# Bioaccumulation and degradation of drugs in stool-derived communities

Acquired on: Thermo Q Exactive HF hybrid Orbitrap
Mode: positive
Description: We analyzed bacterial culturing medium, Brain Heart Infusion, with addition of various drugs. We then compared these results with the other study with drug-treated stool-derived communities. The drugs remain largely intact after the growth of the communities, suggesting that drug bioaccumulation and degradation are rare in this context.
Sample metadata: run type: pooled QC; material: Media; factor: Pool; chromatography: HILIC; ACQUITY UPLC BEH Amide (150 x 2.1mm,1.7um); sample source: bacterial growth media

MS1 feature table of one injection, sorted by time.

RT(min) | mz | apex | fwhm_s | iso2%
2.94 | 427.2303 | 6.7e5 | 4 | -
2.94 | 440.2381 | 6.6e5 | 2 | -
2.94 | 395.2038 | 4.2e5 | 2 | -
2.94 | 445.2774 | 3.2e5 | 3 | -
2.94 | 90.0554 | 4.3e6 | 23 | -
2.94 | 257.1974 | 2.1e6 | 2 | -
2.94 | 400.2305 | 1.6e6 | 2 | -
2.94 | 252.1345 | 1.4e6 | 2 | -
2.94 | 695.6734 | 1.4e6 | 2 | -
2.94 | 260.1718 | 1.4e6 | 2 | -
2.94 | 675.3305 | 1.3e6 | 2 | -
2.94 | 675.2838 | 1.3e6 | 2 | -
2.94 | 582.3018 | 1.1e6 | 4 | -
2.94 | 414.2460 | 1.0e6 | 3 | -
2.94 | 315.2028 | 9.4e5 | 4 | -
2.94 | 408.2345 | 7.8e5 | 4 | -
2.94 | 290.2075 | 7.6e5 | 4 | -
2.94 | 575.3083 | 6.0e5 | 2 | -
2.94 | 432.2448 | 5.2e5 | 9 | -
2.94 | 533.2940 | 4.9e5 | 2 | -
2.95 | 158.0925 | 3.1e6 | 2 | -
2.95 | 457.2773 | 2.1e6 | 3 | -
2.95 | 336.1403 | 1.6e6 | 3 | -
2.95 | 70.0658 | 1.4e6 | 4 | -
2.95 | 181.1566 | 1.1e6 | 2 | -
2.95 | 112.0872 | 8.5e5 | 4 | -
2.95 | 174.4721 | 7.8e5 | 2 | -
2.95 | 315.7132 | 7.5e5 | 2 | -
2.95 | 388.2305 | 7.1e5 | 4 | -
2.95 | 258.1871 | 6.6e5 | 4 | -
2.95 | 111.0556 | 3.7e5 | 7 | -
2.96 | 174.1351 | 9.1e5 | 2 | -
2.96 | 241.1297 | 6.4e5 | 2 | -
2.96 | 734.8718 | 5.9e5 | 2 | -
2.96 | 476.2717 | 5.4e5 | 5 | -
2.96 | 146.6137 | 3.8e5 | 2 | -
2.96 | 79.0217 | 4.3e6 | 4 | -
2.96 | 293.2184 | 2.5e6 | 2 | -
2.96 | 372.2242 | 2.4e6 | 2 | -
2.96 | 577.2470 | 1.8e6 | 2 | -
2.96 | 263.0876 | 1.8e6 | 3 | -
2.96 | 317.1933 | 1.8e6 | 3 | -
2.96 | 669.3517 | 1.1e6 | 2 | -
2.96 | 322.7082 | 9.6e5 | 3 | -
2.96 | 438.7361 | 9.5e5 | 2 | -
2.96 | 112.0759 | 9.4e5 | 2 | -
2.96 | 92.1314 | 8.8e5 | 2 | -
2.96 | 113.0712 | 6.4e5 | 2 | -
2.96 | 74.0245 | 6.2e5 | 2 | -
2.96 | 131.0836 | 5.8e5 | 2 | -
2.96 | 169.0947 | 5.2e5 | 2 | -
2.96 | 207.6269 | 5.2e5 | 4 | -
2.96 | 111.0920 | 5.0e5 | 2 | -
2.96 | 329.1935 | 4.0e5 | 4 | -
2.97 | 430.2413 | 3.5e6 | 2 | -
2.97 | 490.2148 | 3.2e6 | 2 | -
2.97 | 257.2337 | 3.1e6 | 3 | -
2.97 | 138.1366 | 2.4e6 | 2 | -
2.97 | 360.2244 | 1.4e6 | 4 | -
2.97 | 101.1077 | 1.1e6 | 2 | -
2.97 | 611.3050 | 9.6e5 | 3 | -
2.97 | 102.0917 | 8.0e5 | 3 | -
2.97 | 146.1290 | 6.9e5 | 2 | -
2.97 | 431.2618 | 6.3e5 | 3 | -
2.97 | 220.0928 | 5.3e5 | 2 | -
2.97 | 487.2772 | 5.0e5 | 2 | -
2.97 | 302.5227 | 4.1e5 | 4 | -
2.98 | 115.0869 | 4.5e6 | 2 | -
2.98 | 289.1871 | 2.7e6 | 2 | -
2.98 | 396.2369 | 2.5e6 | 2 | -
2.98 | 494.3089 | 2.3e6 | 3 | -
2.98 | 247.6579 | 2.2e6 | 3 | -
2.98 | 313.1871 | 1.0e6 | 2 | -
2.98 | 402.2349 | 8.2e5 | 2 | -
2.98 | 411.2171 | 7.1e5 | 2 | -
2.98 | 298.1818 | 6.1e5 | 2 | -
2.98 | 120.6074 | 5.8e5 | 2 | -
2.98 | 61.5385 | 4.7e5 | 2 | -
2.98 | 609.2981 | 4.5e5 | 2 | -
2.98 | 201.1234 | 3.9e5 | 2 | -
2.98 | 239.6479 | 3.4e5 | 2 | -
2.98 | 257.1246 | 2.4e6 | 4 | -
2.98 | 391.2013 | 2.2e6 | 2 | -
2.98 | 285.1196 | 1.5e6 | 3 | -
2.98 | 447.2568 | 1.3e6 | 2 | -
2.98 | 347.2043 | 1.2e6 | 2 | -
2.98 | 533.2756 | 1.0e6 | 2 | -
2.98 | 231.6227 | 1.0e6 | 2 | -
2.98 | 257.1791 | 7.2e5 | 3 | -
2.98 | 219.1473 | 7.1e5 | 2 | -
2.98 | 390.2348 | 6.6e5 | 3 | -
2.98 | 475.2878 | 6.1e5 | 4 | -
2.98 | 331.1981 | 4.0e5 | 2 | -
2.98 | 99.0920 | 3.8e5 | 3 | -
2.99 | 321.1406 | 3.0e6 | 2 | -
2.99 | 213.0983 | 2.5e6 | 4 | -
2.99 | 319.1978 | 2.4e6 | 3 | -
2.99 | 391.1461 | 2.2e6 | 2 | -
2.99 | 657.3283 | 1.5e6 | 2 | -
2.99 | 262.1036 | 1.4e6 | 2 | -
2.99 | 260.0532 | 1.2e6 | 2 | -
2.99 | 558.3248 | 9.1e5 | 2 | -
2.99 | 534.2531 | 8.3e5 | 2 | -
2.99 | 267.1566 | 6.3e5 | 2 | -
2.99 | 64.0327 | 5.9e5 | 2 | -
2.99 | 439.5902 | 5.4e5 | 1 | -
2.99 | 474.2561 | 4.6e5 | 2 | -
2.99 | 287.1482 | 4.0e5 | 3 | -
2.99 | 633.3463 | 3.7e5 | 2 | -
2.99 | 64.0885 | 3.2e5 | 2 | -
2.99 | 353.1754 | 3.2e5 | 2 | -
3.00 | 347.1929 | 3.6e6 | 3 | -
3.00 | 318.1300 | 1.9e6 | 3 | -
3.00 | 375.1990 | 1.6e6 | 2 | -
3.00 | 219.1341 | 1.4e6 | 3 | -
3.00 | 222.6559 | 1.4e6 | 4 | -
3.00 | 416.2258 | 1.2e6 | 2 | -
3.00 | 523.7534 | 1.2e6 | 3 | -
3.00 | 416.2983 | 1.1e6 | 3 | -
3.00 | 473.2727 | 1.1e6 | 3 | -
3.00 | 522.7647 | 9.7e5 | 3 | -
3.00 | 314.1462 | 9.4e5 | 2 | -
3.00 | 489.2669 | 9.3e5 | 3 | -
3.00 | 225.6449 | 6.5e5 | 3 | -
3.00 | 695.3417 | 6.5e5 | 2 | -
3.00 | 226.0824 | 5.9e5 | 3 | -
3.00 | 249.0720 | 5.8e5 | 2 | -
3.00 | 418.2298 | 5.5e5 | 3 | -
3.00 | 344.7214 | 5.3e5 | 3 | -
3.00 | 579.2980 | 5.2e5 | 2 | -
3.00 | 406.1577 | 4.8e5 | 2 | -
3.00 | 445.3136 | 4.4e5 | 4 | -
3.00 | 318.1773 | 4.3e5 | 3 | -
3.00 | 461.2475 | 3.5e5 | 3 | -
3.00 | 431.2371 | 3.4e5 | 5 | -
3.00 | 457.7747 | 3.3e5 | 3 | -
3.00 | 62.0395 | 3.2e5 | 2 | -
3.00 | 265.6868 | 3.2e5 | 2 | -
3.00 | 406.2185 | 3.2e5 | 4 | -
3.00 | 208.6528 | 2.8e6 | 3 | -
3.00 | 266.1788 | 2.5e6 | 3 | -
3.00 | 294.1483 | 1.3e6 | 2 | -
3.00 | 662.3186 | 1.0e6 | 2 | -
3.00 | 221.0770 | 8.9e5 | 3 | -
3.00 | 429.2458 | 5.7e5 | 3 | -
3.00 | 287.2445 | 5.2e5 | 2 | -
3.00 | 322.1547 | 5.1e5 | 2 | -
3.00 | 376.1465 | 4.2e5 | 3 | -
3.01 | 79.0217 | 3.8e6 | 2 | -
3.01 | 270.1199 | 2.9e6 | 2 | -
3.01 | 338.5131 | 1.9e6 | 2 | -
3.01 | 333.1885 | 1.9e6 | 3 | -
3.01 | 319.1614 | 1.8e6 | 3 | -
3.01 | 251.1666 | 1.4e6 | 3 | -
3.01 | 194.6497 | 1.3e6 | 3 | -
3.01 | 263.1612 | 8.6e5 | 4 | -
3.01 | 163.1079 | 7.9e5 | 3 | -
3.01 | 349.2073 | 7.1e5 | 3 | -
3.01 | 230.1683 | 6.7e5 | 3 | -
3.01 | 409.7350 | 6.3e5 | 3 | -
3.01 | 233.1246 | 5.4e5 | 4 | -
3.01 | 256.6449 | 5.1e5 | 3 | -
3.01 | 323.2007 | 4.9e5 | 2 | -
3.01 | 211.6420 | 4.3e5 | 3 | -
3.01 | 291.1744 | 4.1e5 | 3 | -
3.01 | 356.1934 | 3.3e5 | 3 | -
3.01 | 459.3294 | 3.3e5 | 3 | -
3.02 | 377.1307 | 3.7e6 | 2 | -
3.02 | 649.8198 | 2.0e6 | 2 | -
3.02 | 467.7411 | 1.5e6 | 3 | -
3.02 | 388.2922 | 1.5e6 | 4 | -
3.02 | 361.1833 | 1.5e6 | 3 | -
3.02 | 346.2088 | 1.1e6 | 5 | -
3.02 | 377.2032 | 1.0e6 | 2 | -
3.02 | 277.1509 | 9.5e5 | 2 | -
3.02 | 414.2171 | 8.6e5 | 4 | -
3.02 | 654.3583 | 8.4e5 | 3 | -
3.02 | 215.6481 | 8.0e5 | 2 | -
3.02 | 237.1760 | 7.8e5 | 2 | -
3.02 | 473.3450 | 7.5e5 | 2 | -
3.02 | 405.2107 | 6.8e5 | 3 | -
3.02 | 374.2152 | 6.3e5 | 5 | -
3.02 | 287.6729 | 6.2e5 | 2 | -
3.02 | 524.2559 | 6.0e5 | 3 | -
3.02 | 244.1241 | 5.9e5 | 2 | -
3.02 | 525.3152 | 5.1e5 | 2 | -
3.02 | 279.6773 | 5.1e5 | 2 | -
3.02 | 448.2405 | 4.1e5 | 3 | -
3.02 | 287.6814 | 4.1e5 | 4 | -
3.02 | 418.2048 | 4.1e5 | 4 | -
3.02 | 315.6880 | 3.7e5 | 2 | -
3.02 | 803.3781 | 3.5e5 | 2 | -
3.02 | 434.2365 | 3.4e5 | 2 | -
3.02 | 342.1410 | 3.3e5 | 3 | -
3.02 | 301.6759 | 3.2e5 | 2 | -
3.02 | 397.2562 | 4.5e6 | 3 | -
3.02 | 387.7128 | 2.2e6 | 2 | -
3.02 | 199.1317 | 1.9e6 | 2 | -
3.02 | 72.0813 | 1.6e6 | 6 | -
3.02 | 325.1478 | 1.5e6 | 3 | -
